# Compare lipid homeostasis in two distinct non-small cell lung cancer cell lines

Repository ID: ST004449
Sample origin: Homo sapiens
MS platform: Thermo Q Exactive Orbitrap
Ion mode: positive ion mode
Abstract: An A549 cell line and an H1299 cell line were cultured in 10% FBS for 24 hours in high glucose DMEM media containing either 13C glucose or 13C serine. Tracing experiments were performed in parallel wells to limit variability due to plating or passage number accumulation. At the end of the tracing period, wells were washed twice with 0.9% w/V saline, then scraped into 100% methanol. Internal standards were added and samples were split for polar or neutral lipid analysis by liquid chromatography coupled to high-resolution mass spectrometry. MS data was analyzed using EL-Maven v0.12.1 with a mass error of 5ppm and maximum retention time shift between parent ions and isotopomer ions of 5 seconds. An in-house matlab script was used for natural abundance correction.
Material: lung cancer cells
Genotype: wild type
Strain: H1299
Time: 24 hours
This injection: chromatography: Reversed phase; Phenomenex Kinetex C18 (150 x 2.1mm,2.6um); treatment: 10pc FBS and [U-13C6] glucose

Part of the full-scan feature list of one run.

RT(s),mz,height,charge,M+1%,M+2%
822,757.5576,3.6e5,-,-,-
822,547.3990,3.4e5,-,-,-
823,755.5698,9.9e5,-,-,-
823,824.5559,5.0e5,-,-,-
823,740.5502,3.5e5,-,-,-
824,816.7003,3.1e6,-,-,-
824,1541.1837,6.0e5,1,132,-
824,785.5892,5.7e5,-,-,-
824,1538.1726,5.7e5,-,-,-
824,603.5346,2.4e6,1,38,15
824,1582.1638,6.2e5,1,75,-
825,804.5941,1.4e6,-,-,-
825,767.5397,1.3e6,-,-,-
825,779.5689,1.3e6,1,52,62
825,1530.1473,1.2e6,1,134,108
825,1488.1013,6.7e5,-,-,-
825,814.5344,6.3e5,1,83,-
825,820.7147,6.0e5,-,-,-
825,651.5344,5.9e5,-,-,-
825,606.5444,5.7e5,-,-,-
825,767.6295,4.7e5,-,-,-
825,536.1653,4.3e5,-,-,-
825,762.5436,1.8e6,1,49,-
825,765.5544,1.1e6,1,32,-
825,802.5860,1.0e6,-,-,-
825,803.5925,8.4e5,-,-,-
825,1602.2960,7.6e5,-,-,-
825,729.5536,6.9e5,1,51,-
825,777.5628,6.1e5,1,72,-
825,742.9675,6.1e5,-,-,-
825,809.6116,5.1e5,-,-,-
826,805.5970,1.3e6,1,71,-
826,771.6015,1.2e6,-,-,-
826,1580.1539,8.4e5,1,78,-
826,1621.1979,7.6e5,1,70,86
826,603.5049,4.5e5,-,-,-
826,1635.2491,4.4e5,1,105,-
826,1608.2366,5.7e5,-,-,-
826,1633.2438,4.7e5,-,-,-
826,767.6580,4.6e5,-,-,-
